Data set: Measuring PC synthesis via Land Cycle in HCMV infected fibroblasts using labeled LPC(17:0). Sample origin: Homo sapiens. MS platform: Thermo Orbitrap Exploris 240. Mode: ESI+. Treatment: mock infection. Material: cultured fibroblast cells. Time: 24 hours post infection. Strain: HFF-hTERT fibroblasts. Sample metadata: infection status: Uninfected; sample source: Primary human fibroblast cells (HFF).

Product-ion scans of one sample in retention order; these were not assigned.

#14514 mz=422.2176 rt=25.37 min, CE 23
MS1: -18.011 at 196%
76.0581, 88%; 139.1800, 87%; 289.7302, 95%; 347.1252, 100%

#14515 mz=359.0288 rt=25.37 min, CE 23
58.0690, 19%; 96.9298, 18%; 202.0656, 41%; 203.0855, 100%; 258.8018, 18%; 308.0161, 18%

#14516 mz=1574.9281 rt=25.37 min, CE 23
192.9862, 80%; 203.7491, 100%; 804.6042, 88%; 972.0504, 96%; 1005.5880, 97%; 1319.4075, 98%

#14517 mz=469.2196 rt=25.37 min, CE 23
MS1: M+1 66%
62.0574, 26%; 63.0438, 25%; 74.1087, 28%; 196.0822, 33%; 251.2048, 25%; 330.2458, 26%; 352.2170, 31%; 456.2257, 41%; 469.2202, 100%

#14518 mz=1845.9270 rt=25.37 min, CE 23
154.3488, 58%; 155.5896, 48%; 169.2089, 56%; 169.4795, 53%; 202.0889, 100%; 262.4114, 53%; 344.5301, 55%; 423.4351, 50%; 879.5109, 61%; 879.6889, 58%;
1230.8656, 59%; 1566.8187, 64%; 1731.1836, 60%

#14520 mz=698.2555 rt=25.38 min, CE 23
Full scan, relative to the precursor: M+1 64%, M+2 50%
82.0155, 45%; 82.8870, 46%; 239.0951, 100%; 295.1025, 85%; 351.8579, 41%; 369.1216, 93%; 421.2719, 43%; 454.7474, 48%; 496.8062, 46%; 587.5441, 52%;
589.9618, 52%

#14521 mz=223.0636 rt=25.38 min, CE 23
78.8746, 17%; 81.9504, 17%; 83.9273, 14%; 93.9512, 15%; 99.0195, 15%; 100.0033, 15%; 145.1467, 16%; 223.0639, 100%

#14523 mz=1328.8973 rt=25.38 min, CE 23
172.0814, 92%; 375.9075, 88%; 942.1793, 93%; 977.6075, 100%; 1326.3154, 79%

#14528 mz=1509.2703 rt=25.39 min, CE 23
155.8797, 57%; 198.2454, 48%; 202.0889, 100%; 213.4112, 48%; 448.9132, 49%; 534.3984, 47%; 895.7365, 56%; 1136.7993, 47%

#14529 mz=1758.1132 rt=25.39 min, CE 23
176.9519, 92%; 255.0312, 87%; 276.3041, 80%; 318.0349, 96%; 1039.1498, 99%; 1076.1301, 91%; 1131.9821, 89%; 1271.5229, 100%

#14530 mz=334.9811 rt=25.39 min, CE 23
85.9858, 87%; 89.9121, 87%; 205.0237, 100%; 230.7856, 87%; 256.1844, 83%

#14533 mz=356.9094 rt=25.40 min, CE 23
51.9096, 89%; 61.8981, 73%; 113.0355, 72%; 220.2039, 76%; 259.0544, 85%; 287.0071, 88%; 330.0091, 100%

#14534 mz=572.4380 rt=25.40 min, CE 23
60.7772, 59%; 75.1406, 51%; 81.6496, 52%; 85.0492, 69%; 91.2528, 56%; 150.7977, 57%; 171.7798, 53%; 202.0658, 100%; 207.4069, 62%; 346.1430, 57%

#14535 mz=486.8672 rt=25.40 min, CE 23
52.2387, 85%; 52.5412, 85%; 54.8318, 100%; 81.6914, 86%; 99.2959, 94%; 104.0279, 78%; 104.5962, 76%; 261.5731, 83%; 299.4559, 78%; 411.0832, 93%;
460.3109, 91%

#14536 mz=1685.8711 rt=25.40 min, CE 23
175.2924, 78%; 215.8619, 83%; 257.4896, 82%; 281.6849, 91%; 393.4533, 75%; 407.7521, 86%; 591.0869, 98%; 707.0099, 100%; 1002.8641, 87%; 1168.0364, 92%

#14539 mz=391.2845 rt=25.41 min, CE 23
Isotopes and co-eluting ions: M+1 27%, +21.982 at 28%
55.0665, 90%; 67.9083, 82%; 79.8743, 100%; 96.9710, 86%; 100.9298, 92%; 103.1161, 80%; 125.0504, 80%; 125.9140, 87%; 130.9848, 85%; 145.0127, 92%;
157.1496, 74%; 169.0941, 87%; 264.7589, 77%; 348.2717, 81%

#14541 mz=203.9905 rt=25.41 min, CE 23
48.0620, 13%; 56.0354, 13%; 109.0187, 15%; 120.0112, 15%; 177.2255, 14%; 203.9902, 100%

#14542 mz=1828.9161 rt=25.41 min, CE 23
202.0889, 100%; 291.5974, 74%; 614.6835, 70%; 715.1011, 67%; 1189.8838, 85%; 1466.9095, 74%; 1824.0284, 75%

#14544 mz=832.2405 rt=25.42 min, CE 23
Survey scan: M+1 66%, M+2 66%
148.1119, 8%; 188.2239, 8%; 202.0891, 15%; 221.0851, 16%; 225.9657, 8%; 239.0949, 22%; 248.8148, 8%; 281.0509, 10%; 299.0625, 23%; 355.0702, 100%;
359.0304, 9%; 389.0026, 8%; 415.0380, 18%; 429.0900, 13%; 472.2659, 8%; 503.1039, 11%; 706.5876, 9%

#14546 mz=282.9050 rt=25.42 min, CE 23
136.9472, 100%; 173.1764, 89%; 262.1795, 88%

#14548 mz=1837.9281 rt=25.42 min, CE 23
202.0658, 100%; 345.3952, 55%; 411.9799, 55%; 558.6094, 66%; 641.7564, 61%; 1377.8805, 53%

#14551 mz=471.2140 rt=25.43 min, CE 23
53.0841, 24%; 98.0636, 24%; 134.9257, 18%; 158.9199, 24%; 219.9368, 24%; 292.1498, 19%; 471.2144, 100%

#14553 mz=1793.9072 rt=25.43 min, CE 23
180.2892, 49%; 202.0889, 100%; 263.7630, 54%; 581.2698, 47%; 972.1384, 55%; 1339.0238, 53%; 1543.5492, 62%

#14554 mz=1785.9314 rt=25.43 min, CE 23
163.6734, 65%; 179.9582, 52%; 202.0890, 100%; 226.6624, 57%; 255.7497, 60%; 307.5649, 54%; 328.1020, 55%; 344.5753, 57%; 369.3466, 61%; 448.2730, 56%;
832.9716, 55%; 835.5418, 59%

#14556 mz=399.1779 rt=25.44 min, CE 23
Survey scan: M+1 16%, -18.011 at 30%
69.9330, 3%; 88.0002, 3%; 243.2453, 3%; 399.1777, 100%

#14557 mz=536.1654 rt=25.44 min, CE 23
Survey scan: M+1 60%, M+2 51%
66.0407, 38%; 128.0940, 42%; 281.0518, 41%; 282.3522, 42%; 299.0620, 100%; 334.2202, 46%; 415.0386, 90%; 428.4373, 39%; 445.5073, 38%; 503.1065, 80%

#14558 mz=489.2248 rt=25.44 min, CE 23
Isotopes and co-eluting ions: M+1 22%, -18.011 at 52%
176.9878, 9%; 188.8262, 9%; 220.2177, 10%; 418.9951, 11%; 452.4729, 8%; 462.4719, 9%; 465.1439, 9%; 479.6868, 9%; 489.2248, 100%

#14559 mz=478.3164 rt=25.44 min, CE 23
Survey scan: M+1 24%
78.0276, 87%; 100.9550, 88%; 105.1442, 98%; 118.8679, 90%; 133.1531, 100%; 190.9429, 84%; 233.8174, 98%; 250.9702, 84%; 367.8345, 86%; 425.8509, 92%

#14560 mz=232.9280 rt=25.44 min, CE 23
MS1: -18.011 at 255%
52.9706, 51%; 73.9717, 57%; 78.8929, 48%; 88.9782, 64%; 110.0492, 52%; 171.1886, 49%; 177.8209, 53%; 202.0657, 100%; 222.1896, 55%; 229.9554, 58%;
232.9297, 55%

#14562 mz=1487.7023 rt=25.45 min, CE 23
156.1749, 63%; 202.0658, 100%; 234.1462, 62%; 749.5804, 67%; 815.9958, 70%

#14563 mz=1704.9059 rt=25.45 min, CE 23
223.6638, 90%; 233.7479, 89%; 238.2516, 93%; 239.7420, 78%; 441.7422, 98%; 500.7912, 80%; 774.1685, 98%; 1176.4933, 100%; 1298.9330, 93%

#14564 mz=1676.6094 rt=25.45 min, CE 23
166.9451, 78%; 191.2736, 93%; 224.1652, 90%; 240.1527, 73%; 241.8506, 98%; 288.9182, 76%; 370.2492, 94%; 386.8866, 100%; 407.1745, 81%; 473.7292, 85%;
916.6981, 99%

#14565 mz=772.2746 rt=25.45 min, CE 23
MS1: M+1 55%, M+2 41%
96.0258, 89%; 150.0773, 100%; 178.1480, 95%; 187.8465, 88%; 265.9512, 92%; 640.4790, 86%; 723.1266, 96%

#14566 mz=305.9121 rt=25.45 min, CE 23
164.1342, 91%; 166.9512, 77%; 231.8915, 82%; 264.3144, 100%

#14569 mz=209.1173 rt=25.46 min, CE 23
135.0804, 80%; 209.1172, 100%

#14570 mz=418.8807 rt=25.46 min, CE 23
59.7664, 91%; 65.8523, 100%; 70.3300, 71%; 77.1361, 73%; 83.1800, 81%; 91.2733, 77%; 91.4497, 81%; 157.3096, 83%; 232.9507, 88%

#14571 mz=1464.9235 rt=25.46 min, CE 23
396.9197, 80%; 784.2528, 89%; 789.7630, 100%; 802.9728, 98%

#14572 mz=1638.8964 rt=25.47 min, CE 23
172.0028, 77%; 291.7011, 77%; 313.9136, 92%; 639.7428, 84%; 828.1465, 88%; 1615.5422, 100%

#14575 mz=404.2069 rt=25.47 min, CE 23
51.2563, 100%; 57.7209, 69%; 64.1861, 82%; 77.8777, 86%; 80.8072, 78%; 214.9691, 98%

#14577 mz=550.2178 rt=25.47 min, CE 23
59.0013, 91%; 124.8703, 81%; 260.8409, 88%; 307.8299, 99%; 464.0147, 84%; 497.4062, 100%

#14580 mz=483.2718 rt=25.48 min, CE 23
109.9669, 46%; 202.0891, 100%; 259.2012, 48%; 265.8148, 44%

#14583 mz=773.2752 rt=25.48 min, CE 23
85.6321, 87%; 101.2257, 85%; 102.3581, 90%; 105.3691, 83%; 114.0729, 83%; 132.2244, 89%; 184.3279, 84%; 265.0032, 100%; 661.0079, 86%

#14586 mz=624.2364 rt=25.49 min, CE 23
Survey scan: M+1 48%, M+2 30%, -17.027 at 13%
78.6412, 50%; 81.2671, 50%; 107.7940, 53%; 148.0218, 54%; 156.7118, 53%; 162.4609, 49%; 202.0891, 100%; 324.1109, 49%

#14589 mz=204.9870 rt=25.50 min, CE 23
73.8822, 11%; 88.9781, 19%; 89.8835, 11%; 204.9868, 100%

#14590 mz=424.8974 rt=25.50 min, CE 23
136.1352, 94%; 257.8962, 100%

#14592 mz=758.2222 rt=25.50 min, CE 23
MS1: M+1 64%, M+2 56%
149.0452, 9%; 167.0560, 10%; 221.0848, 17%; 225.0433, 13%; 239.0955, 19%; 281.0510, 34%; 295.1038, 8%; 299.0615, 100%; 299.0817, 7%; 341.0187, 10%;
355.0700, 48%; 359.0286, 37%; 415.0362, 41%; 429.0882, 59%; 429.1202, 6%; 503.1065, 44%; 615.3942, 5%; 758.2209, 6%

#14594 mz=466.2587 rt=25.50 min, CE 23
56.9856, 89%; 64.9764, 100%; 143.8791, 96%; 158.8800, 87%; 199.1655, 96%; 310.7611, 89%

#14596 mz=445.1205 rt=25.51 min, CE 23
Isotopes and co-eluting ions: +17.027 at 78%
58.0764, 37%; 88.9003, 39%; 124.8447, 37%; 144.0471, 37%; 186.0341, 34%; 221.7963, 38%; 230.1771, 36%; 284.0312, 36%; 296.9323, 39%; 359.0282, 100%;
425.2206, 46%

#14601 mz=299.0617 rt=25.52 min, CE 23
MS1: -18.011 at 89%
132.1358, 90%; 185.2252, 90%; 196.1767, 100%; 223.0814, 90%; 237.0633, 99%; 286.8242, 85%

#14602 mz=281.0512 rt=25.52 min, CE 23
91.0929, 48%; 107.8806, 41%; 169.2102, 44%; 281.0516, 100%

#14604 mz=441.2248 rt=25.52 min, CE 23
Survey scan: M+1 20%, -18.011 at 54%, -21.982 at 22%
115.9657, 4%; 138.0031, 4%; 151.8484, 4%; 170.0875, 4%; 252.9009, 4%; 329.9284, 5%; 330.7813, 5%; 441.2243, 100%

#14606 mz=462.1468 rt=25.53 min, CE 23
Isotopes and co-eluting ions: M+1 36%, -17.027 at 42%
52.6826, 74%; 67.1432, 79%; 68.6442, 84%; 73.7802, 96%; 84.3188, 79%; 127.4346, 83%; 137.4717, 80%; 226.1176, 100%

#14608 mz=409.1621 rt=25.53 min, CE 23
54.9223, 30%; 163.1644, 24%; 244.0374, 30%; 247.0548, 24%; 347.7271, 26%; 354.3965, 31%; 359.3658, 26%; 409.1629, 100%

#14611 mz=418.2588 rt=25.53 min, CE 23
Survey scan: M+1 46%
66.2221, 88%; 103.5658, 94%; 165.2854, 84%; 187.7797, 90%; 195.7455, 88%; 211.0524, 85%; 350.8945, 100%

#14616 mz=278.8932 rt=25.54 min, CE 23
80.0526, 93%; 137.8372, 76%; 237.1649, 84%; 243.1302, 100%

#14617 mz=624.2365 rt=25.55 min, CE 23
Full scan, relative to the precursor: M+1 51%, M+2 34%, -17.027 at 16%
103.9655, 59%; 132.1113, 63%; 202.0657, 100%; 216.9684, 51%; 376.2933, 51%; 377.8692, 66%; 444.8740, 49%; 561.3848, 58%

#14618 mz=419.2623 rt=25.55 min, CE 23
50.6653, 69%; 51.1932, 78%; 54.3484, 76%; 67.4736, 77%; 67.5942, 75%; 71.1814, 83%; 98.7403, 100%; 137.6758, 83%; 165.6140, 79%; 170.1768, 77%;
181.5084, 81%; 261.5571, 86%; 306.8965, 77%; 329.4148, 85%; 356.6531, 79%

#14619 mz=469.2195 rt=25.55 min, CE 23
60.9624, 23%; 112.1176, 26%; 202.0890, 49%; 287.0935, 21%; 379.9874, 23%; 469.2199, 100%

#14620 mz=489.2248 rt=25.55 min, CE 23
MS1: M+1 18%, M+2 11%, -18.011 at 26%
64.0391, 100%; 146.0852, 74%; 330.3750, 83%; 340.3776, 80%; 424.1932, 86%

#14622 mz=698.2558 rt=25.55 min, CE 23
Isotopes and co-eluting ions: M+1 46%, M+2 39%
177.1142, 49%; 221.0859, 55%; 295.1032, 92%; 299.0618, 44%; 366.7875, 36%; 369.1216, 100%; 498.9227, 42%
